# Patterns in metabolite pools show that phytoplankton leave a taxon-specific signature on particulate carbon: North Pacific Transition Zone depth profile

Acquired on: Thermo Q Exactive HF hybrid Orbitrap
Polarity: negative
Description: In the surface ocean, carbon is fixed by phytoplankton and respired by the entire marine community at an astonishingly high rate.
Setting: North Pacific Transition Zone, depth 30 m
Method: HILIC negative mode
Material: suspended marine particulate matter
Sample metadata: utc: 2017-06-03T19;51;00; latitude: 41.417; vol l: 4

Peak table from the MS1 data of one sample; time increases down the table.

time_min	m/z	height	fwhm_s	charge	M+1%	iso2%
6.31	61.036	3.5e5	55	-	-	-
6.31	100.960	2.2e5	11	-	-	-
6.31	178.018	2.0e5	23	-	-	-
6.31	139.006	1.2e5	10	-	-	-
6.33	64.000	1.5e5	5	-	-	-
6.34	151.039	1.3e5	29	-	-	-
6.37	306.069	6.1e5	31	-	-	-
6.37	78.918	1.4e5	6	-	-	-
6.37	199.170	1.2e5	10	-	-	-
6.39	212.951	1.9e5	27	-	-	-
6.40	227.566	2.2e5	18	-	-	-
6.40	160.911	1.5e5	25	-	-	-
6.42	326.092	5.9e5	20	-	-	-
6.42	194.906	2.7e5	8	-	-	-
6.43	138.019	1.8e5	7	-	-	-
6.43	61.037	1.5e5	18	-	-	-
6.45	91.029	5.1e5	6	-	-	-
6.45	132.056	4.7e5	6	-	-	-
6.45	92.024	4.2e5	8	-	-	-
6.45	110.035	3.5e5	21	-	-	-
6.45	86.024	3.3e5	5	-	-	-
6.45	134.035	2.7e5	7	-	-	-
6.45	81.045	2.6e5	7	-	-	-
6.45	123.055	2.5e5	4	-	-	-
6.45	171.066	1.9e5	29	-	-	-
6.45	111.019	1.5e5	12	-	-	-
6.45	100.039	1.3e5	14	-	-	-
6.46	82.040	5.0e5	5	-	-	-
6.46	82.029	3.3e5	5	-	-	-
6.46	124.051	2.3e5	6	-	-	-
6.48	230.104	4.8e5	22	-	-	-
6.49	327.096	1.4e5	9	-	-	-
6.54	98.024	1.3e5	12	-	-	-
6.57	60.979	1.8e5	22	-	-	-
6.58	89.023	6.3e5	25	-	-	-
6.58	60.974	2.3e5	12	-	-	-
6.58	227.568	2.2e5	7	-	-	-
6.58	167.053	1.3e5	15	-	-	-
6.60	61.027	3.7e5	40	-	-	-
6.63	82.040	4.6e5	5	-	-	-
6.63	148.051	1.9e5	11	-	-	-
6.63	96.984	1.6e5	30	-	-	-
6.63	226.054	1.3e5	29	-	-	-
6.64	95.983	3.0e5	27	-	-	-
6.66	226.083	3.9e5	17	-	-	-
6.66	132.056	3.2e5	7	-	-	-
6.66	266.038	2.3e5	10	-	-	-
6.66	145.051	2.1e5	8	-	-	-
6.66	120.056	1.9e5	15	-	-	-
6.66	61.004	1.7e5	18	-	-	-
6.66	136.051	1.0e5	12	-	-	-
6.67	61.006	2.0e5	9	-	-	-
6.69	348.870	1.0e5	12	-	-	-
6.70	64.000	1.4e5	4	-	-	-
6.70	140.071	8.1e4	7	-	-	-
6.72	95.979	3.1e5	23	-	-	-
6.72	309.113	2.7e5	17	-	-	-
6.72	173.045	1.0e5	11	-	-	-
6.73	125.899	3.1e5	24	-	-	-
6.73	129.091	1.7e5	68	-	-	-
6.75	477.192	1.0e5	8	-	-	-
6.76	127.896	1.1e5	15	-	-	-
6.76	284.025	8.5e4	5	-	-	-
6.78	379.119	1.4e5	15	-	-	-
6.79	206.047	2.0e5	38	-	-	-
6.79	61.037	1.6e5	12	-	-	-
6.81	156.066	1.1e5	21	-	-	-
6.82	227.202	1.5e5	30	-	-	-
6.82	112.985	1.4e5	12	-	-	-
6.82	189.103	1.3e5	5	-	-	-
6.82	80.011	1.2e5	4	-	-	-
6.82	187.108	1.0e5	13	-	-	-
6.84	103.998	1.2e5	15	-	-	-
6.85	203.104	2.2e5	30	-	-	-
6.85	251.104	1.6e5	23	-	-	-
6.87	125.899	3.8e5	47	-	-	-
6.87	80.916	1.9e5	70	-	-	-
6.87	91.039	1.6e5	27	-	-	-
6.88	102.055	1.9e5	19	-	-	-
6.88	132.867	1.8e5	24	-	-	-
6.88	61.009	1.8e5	20	-	-	-
6.88	60.974	1.5e5	19	-	-	-
6.88	139.006	1.2e5	7	-	-	-
6.88	112.998	1.0e5	13	-	-	-
6.88	100.039	9.4e4	10	-	-	-
6.90	169.017	1.8e5	13	-	-	-
6.90	152.038	8.9e4	5	-	-	-
6.91	169.098	5.3e5	23	-	-	-
6.91	140.985	1.6e5	12	-	-	-
6.91	173.045	1.4e5	34	-	-	-
6.91	494.219	1.2e5	5	-	-	-
6.92	244.131	2.3e5	19	-	-	-
6.92	227.568	2.2e5	26	-	-	-
6.92	199.037	2.0e5	21	-	-	-
6.92	61.009	1.6e5	22	-	-	-
6.92	560.877	1.3e5	12	-	-	-
6.92	64.000	1.3e5	13	-	-	-
6.92	140.071	1.0e5	14	-	-	-
6.94	101.023	1.8e5	71	-	-	-
6.94	182.049	1.4e5	10	-	-	-
6.94	345.179	8.5e4	6	-	-	-
6.95	284.134	3.8e5	21	-	-	-
6.95	152.002	3.4e5	16	-	-	-
6.95	60.977	1.4e5	5	-	-	-
6.95	118.050	1.2e5	17	-	-	-
6.95	88.003	9.7e4	15	-	-	-
6.97	170.996	5.0e5	29	-	-	-
6.97	158.008	1.4e5	9	-	-	-
6.97	189.103	1.1e5	5	-	-	-
6.97	194.868	8.4e4	10	-	-	-
6.97	172.061	7.6e4	7	-	-	-
6.98	155.082	2.5e5	15	-	-	-
6.98	82.040	1.3e5	14	-	-	-
6.98	143.071	8.0e4	9	-	-	-
7.00	61.018	5.7e5	10	-	-	-
7.00	60.957	3.4e5	34	-	-	-
7.00	61.998	2.2e5	12	-	-	-
7.00	76.969	2.0e5	109	-	-	-
7.00	160.911	1.1e5	18	-	-	-
7.01	377.143	2.5e5	31	-	-	-
7.01	187.061	1.1e5	12	-	-	-
7.03	78.918	1.1e5	23	-	-	-
7.06	134.865	9.8e4	7	-	-	-
7.07	61.004	2.4e5	37	-	-	-
7.07	130.930	1.0e5	16	-	-	-
7.09	359.147	4.2e5	19	-	-	-
7.09	61.027	3.4e5	14	-	-	-
7.11	60.974	1.6e5	20	-	-	-
7.11	226.054	1.4e5	29	-	-	-
7.11	138.019	1.2e5	11	-	-	-
7.13	81.045	1.7e5	20	-	-	-
7.16	562.875	1.1e5	12	-	-	-
7.18	132.056	4.7e5	9	-	-	-
7.18	145.051	4.7e5	6	-	-	-
7.18	91.029	4.5e5	7	-	-	-
7.22	60.974	2.1e5	22	-	-	-
7.24	61.003	2.7e5	16	-	-	-
7.24	100.039	1.3e5	28	-	-	-
7.24	165.077	1.2e5	5	-	-	-
7.27	61.004	2.0e5	11	-	-	-
7.28	61.009	2.0e5	17	-	-	-
7.28	120.056	1.4e5	9	-	-	-
7.28	81.045	1.4e5	9	-	-	-
7.28	114.019	1.2e5	5	-	-	-
7.30	164.035	1.0e5	23	-	-	-
7.30	284.268	8.5e4	5	-	-	-
7.31	61.037	1.2e5	5	-	-	-
7.33	137.940	1.5e5	70	-	-	-
7.34	560.877	1.8e5	25	-	-	-
7.36	112.998	9.7e4	19	-	-	-
7.37	60.976	1.5e5	10	-	-	-
7.37	249.970	1.1e5	8	-	-	-
7.37	215.074	9.2e4	8	-	-	-
7.37	156.066	8.3e4	9	-	-	-
7.39	256.086	2.6e5	25	-	-	-
7.39	135.029	1.1e5	18	-	-	-
7.39	111.019	1.1e5	9	-	-	-
7.40	158.911	9.5e4	13	-	-	-
7.42	162.077	4.4e5	14	-	-	-
7.42	159.077	4.2e5	16	-	-	-
7.42	127.896	1.8e5	43	-	-	-
7.42	184.109	1.5e5	19	-	-	-
7.43	230.115	9.6e4	11	-	-	-
7.47	102.055	2.8e5	17	-	-	-
7.49	131.084	2.8e5	11	-	-	-
7.49	227.567	1.9e5	10	-	-	-
7.50	139.051	2.2e5	13	-	-	-
7.50	88.039	1.1e5	14	-	-	-
7.52	179.075	3.8e5	16	-	-	-
7.52	61.027	3.2e5	12	-	-	-
7.53	160.061	3.3e5	8	-	-	-
7.53	176.843	1.4e5	7	-	-	-
7.53	61.009	1.4e5	11	-	-	-
7.53	112.985	1.1e5	26	-	-	-
7.55	60.979	1.8e5	8	-	-	-
7.55	88.003	1.4e5	20	-	-	-
7.56	82.040	4.0e5	7	-	-	-
7.56	125.899	3.6e5	23	-	-	-
7.56	199.037	1.6e5	18	-	-	-
7.58	61.018	4.9e5	19	-	-	-
7.59	151.062	2.4e5	9	-	-	-
7.59	227.563	2.3e5	20	-	-	-
7.59	140.071	1.6e5	19	-	-	-
7.62	212.835	3.8e5	70	-	-	-
7.62	90.970	1.3e5	13	-	-	-
7.62	137.940	9.6e4	5	-	-	-
7.64	61.027	3.4e5	21	-	-	-
7.65	266.090	3.3e5	15	-	-	-
7.65	194.868	3.1e5	31	-	-	-
7.65	213.073	1.4e5	21	-	-	-
7.67	336.080	5.2e5	43	-	-	-
7.67	326.059	4.6e5	5	-	-	-
7.67	272.973	3.1e5	15	-	-	-
7.68	249.970	1.3e5	6	-	-	-
7.70	82.029	2.0e5	10	-	-	-
7.71	346.873	3.5e5	27	-	-	-
7.71	120.056	3.5e5	6	-	-	-
7.71	435.806	1.2e5	11	-	-	-
7.73	106.980	5.3e5	14	-	-	-
7.73	103.998	1.7e5	45	-	-	-
7.74	250.990	4.4e5	9	-	-	-
7.74	125.990	3.1e5	12	-	-	-
7.74	224.917	1.9e5	6	-	-	-
7.74	227.567	1.4e5	11	-	-	-
7.74	138.019	1.2e5	13	-	-	-
7.76	60.974	1.8e5	14	-	-	-
7.76	95.979	1.4e5	18	-	-	-
7.77	61.009	1.6e5	12	-	-	-
7.82	213.073	1.2e5	8	-	-	-
7.83	61.027	3.6e5	9	-	-	-
7.83	81.045	1.4e5	13	-	-	-
7.83	112.985	9.0e4	14	-	-	-
7.85	348.870	3.4e5	39	-	-	-
7.85	92.024	2.4e5	6	-	-	-
7.85	428.837	2.3e5	14	-	-	-
7.85	203.834	1.7e5	9	-	-	-
7.86	560.877	3.0e5	8	-	-	-
7.88	377.143	1.2e5	14	-	-	-
7.89	196.867	2.6e5	59	-	-	-
7.89	227.564	2.4e5	37	-	-	-
7.89	129.091	1.6e5	13	-	-	-
7.92	61.002	5.1e5	6	-	-	-
7.94	132.056	6.3e5	10	-	-	-
7.94	145.051	5.5e5	8	-	-	-
7.94	171.067	4.0e5	5	-	-	-
7.94	157.050	2.7e5	8	-	-	-
7.94	129.055	1.7e5	24	-	-	-
7.94	136.991	1.5e5	7	-	-	-
7.94	98.024	1.3e5	71	-	-	-
7.94	137.940	1.1e5	6	-	-	-
7.95	61.027	4.1e5	44	-	-	-
7.97	91.039	1.9e5	47	-	-	-
7.98	88.003	1.8e5	14	-	-	-
8.00	60.974	2.1e5	12	-	-	-
8.00	111.019	1.2e5	6	-	-	-
8.01	216.830	1.7e5	80	-	-	-
8.03	154.050	5.6e5	13	-	-	-
8.03	123.055	2.2e5	17	-	-	-
8.03	60.977	1.8e5	48	-	-	-
8.03	107.024	1.2e5	7	-	-	-
8.04	388.039	1.4e5	8	-	-	-
8.04	138.019	1.2e5	14	-	-	-
8.06	72.992	1.4e5	8	-	-	-
8.07	256.237	1.4e5	8	-	-	-
8.09	60.980	2.7e5	9	-	-	-
8.09	227.562	2.4e5	9	-	-	-
8.09	143.034	1.4e5	18	-	-	-
8.09	119.034	1.2e5	7	-	-	-
8.12	157.050	1.1e5	8	-	-	-
8.12	205.832	1.0e5	8	-	-	-
8.13	105.935	4.1e5	66	-	-	-
8.13	100.039	1.3e5	11	-	-	-
8.16	78.918	1.4e5	12	-	-	-
8.18	168.050	5.0e5	228	-	-	-
8.18	60.957	2.9e5	8	-	-	-
8.18	60.974	2.3e5	22	-	-	-
8.18	129.055	1.7e5	28	-	-	-
8.18	112.985	1.1e5	6	-	-	-
8.18	140.071	9.3e4	7	-	-	-
8.19	91.029	2.8e5	11	-	-	-
8.19	61.004	1.8e5	8	-	-	-
8.19	314.036	1.2e5	8	-	-	-
8.21	107.933	1.8e5	60	-	-	-
8.21	250.991	1.6e5	11	-	-	-
8.21	80.916	1.6e5	28	-	-	-
8.22	346.082	2.9e5	13	-	-	-
8.22	82.029	2.5e5	9	-	-	-
8.22	148.051	2.1e5	13	-	-	-
8.22	110.035	2.0e5	21	-	-	-
8.23	100.960	1.2e5	4	-	-	-
8.25	146.045	3.1e5	8	-	-	-
8.26	157.050	1.2e5	25	-	-	-
8.26	80.011	1.0e5	8	-	-	-
8.29	124.051	1.5e5	21	-	-	-
8.31	143.034	1.3e5	10	-	-	-
8.31	119.034	9.4e4	16	-	-	-
8.32	173.045	1.1e5	15	-	-	-
8.34	377.143	1.6e5	34	-	-	-
8.35	60.957	3.8e5	17	-	-	-
8.35	61.009	1.9e5	19	-	-	-
8.35	216.830	1.3e5	9	-	-	-
8.35	88.003	1.1e5	6	-	-	-
8.37	60.979	2.0e5	19	-	-	-
8.37	61.005	1.7e5	14	-	-	-
8.37	179.056	1.2e5	8	-	-	-
8.37	227.202	9.8e4	16	-	-	-
8.38	164.035	1.2e5	11	-	-	-
8.40	61.036	3.6e5	21	-	-	-
8.40	101.023	2.1e5	23	-	-	-
8.40	172.024	1.6e5	10	-	-	-
8.41	92.024	2.1e5	21	-	-	-
8.41	72.992	1.6e5	20	-	-	-
8.41	171.067	1.2e5	20	-	-	-
8.41	562.875	8.9e4	10	-	-	-
8.43	133.015	4.1e5	8	-	-	-
8.43	361.131	2.9e5	9	-	-	-
8.43	206.047	1.2e5	16	-	-	-
8.44	125.899	2.8e5	5	-	-	-
8.44	120.056	1.6e5	12	-	-	-
8.44	100.039	1.1e5	17	-	-	-
8.46	160.097	2.7e5	16	-	-	-
8.46	151.039	1.5e5	21	-	-	-
8.46	96.976	6.9e4	5	-	-	-
8.47	108.996	2.9e5	10	-	-	-
8.47	239.140	1.6e5	25	-	-	-
8.47	256.237	1.4e5	12	-	-	-
8.47	156.997	7.7e4	10	-	-	-
8.49	147.029	1.4e5	16	-	-	-
8.49	135.029	1.0e5	6	-	-	-
8.49	159.077	9.0e4	5	-	-	-
8.50	283.130	1.6e5	13	-	-	-
8.50	129.091	1.4e5	45	-	-	-
8.52	228.055	2.2e5	11	-	-	-
8.53	90.970	2.1e5	37	-	-	-
8.53	102.055	1.7e5	14	-	-	-
8.53	266.741	1.6e5	16	-	-	-
8.56	268.740	2.2e5	16	-	-	-
8.58	175.061	2.5e5	18	-	-	-
8.58	103.998	1.7e5	51	-	-	-
8.58	88.003	1.2e5	7	-	-	-
8.59	258.783	6.1e5	13	-	-	-
8.59	260.781	3.6e5	10	-	-	-
8.59	171.139	1.7e5	18	-	-	-
8.61	185.022	1.9e5	13	-	-	-
8.62	256.785	3.2e5	12	-	-	-
8.62	311.698	3.1e5	8	-	-	-
8.62	61.003	2.8e5	22	-	-	-
8.62	309.700	1.1e5	6	-	-	-
8.62	139.006	9.7e4	8	-	-	-
8.64	60.957	3.2e5	20	-	-	-
8.64	196.064	1.2e5	7	-	-	-
8.65	141.066	3.6e5	13	-	-	-
8.65	394.818	3.5e5	13	-	-	-
8.65	168.033	3.0e5	22	-	-	-
8.65	60.979	1.8e5	15	-	-	-
8.65	315.694	1.0e5	8	-	-	-
8.67	178.087	4.1e5	13	-	-	-
8.67	313.696	3.1e5	12	-	-	-
8.67	124.121	1.5e5	12	-	-	-
8.67	157.015	1.4e5	39	-	-	-
8.67	314.062	1.1e5	5	-	-	-
8.68	61.018	5.3e5	19	-	-	-
8.68	220.993	1.0e5	4	-	-	-
8.70	221.896	4.1e5	15	-	-	-
8.70	235.912	2.2e5	9	-	-	-
8.70	213.073	1.1e5	18	-	-	-
8.71	307.678	3.8e5	47	-	-	-
8.71	300.009	2.6e5	23	-	-	-
8.71	149.045	2.4e5	11	-	-	-
8.71	302.007	2.4e5	15	-	-	-
8.71	238.009	1.5e5	5	-	-	-
8.71	239.140	1.1e5	8	-	-	-
8.71	91.039	1.1e5	6	-	-	-
8.73	219.898	2.8e5	12	-	-	-
8.73	223.894	2.0e5	33	-	-	-
8.74	129.055	1.7e5	7	-	-	-
8.76	184.823	5.1e5	21	-	-	-
8.76	162.840	4.1e5	33	-	-	-
8.76	302.918	1.8e5	9	-	-	-
8.76	144.921	1.5e5	14	-	-	-
8.77	290.007	5.3e5	50	-	-	-
8.77	296.689	2.1e5	12	-	-	-
8.77	61.009	1.9e5	18	-	-	-
8.79	180.827	5.1e5	40	-	-	-
8.79	227.564	2.8e5	29	-	-	-
8.79	71.013	1.6e5	41	-	-	-
8.79	143.034	1.0e5	6	-	-	-
8.80	292.005	5.1e5	51	-	-	-
8.83	132.056	5.5e5	11	-	-	-
8.83	92.024	4.7e5	5	-	-	-
8.83	131.035	3.7e5	8	-	-	-
8.83	120.056	3.2e5	7	-	-	-
8.83	157.051	3.1e5	9	-	-	-
8.83	123.055	2.8e5	8	-	-	-
8.83	151.025	2.3e5	9	-	-	-
8.83	148.051	2.2e5	15	-	-	-
8.83	86.024	2.0e5	39	-	-	-
8.83	81.045	1.9e5	55	-	-	-
8.83	171.067	1.6e5	8	-	-	-
8.83	302.034	1.2e5	9	-	-	-
8.86	78.905	1.6e5	22	-	-	-
8.88	175.871	2.5e5	22	-	-	-
8.88	61.005	2.1e5	13	-	-	-
8.88	80.902	1.9e5	22	-	-	-
8.89	61.010	1.9e5	10	-	-	-
8.89	112.985	1.6e5	6	-	-	-
8.91	81.103	1.7e5	8	-	-	-
8.92	177.869	3.1e5	25	-	-	-
8.92	80.729	1.4e5	15	-	-	-
8.92	373.774	1.1e5	12	-	-	-
8.94	179.867	2.2e5	23	-	-	-
8.94	90.970	1.8e5	17	-	-	-
8.96	153.066	4.6e5	18	-	-	-
8.96	61.027	3.6e5	27	-	-	-
8.96	93.045	1.6e5	14	-	-	-
8.97	316.916	1.3e5	15	-	-	-
8.97	179.844	1.1e5	6	-	-	-
8.99	296.689	1.9e5	17	-	-	-
9.00	143.920	2.5e5	24	-	-	-
9.00	312.920	2.0e5	14	-	-	-
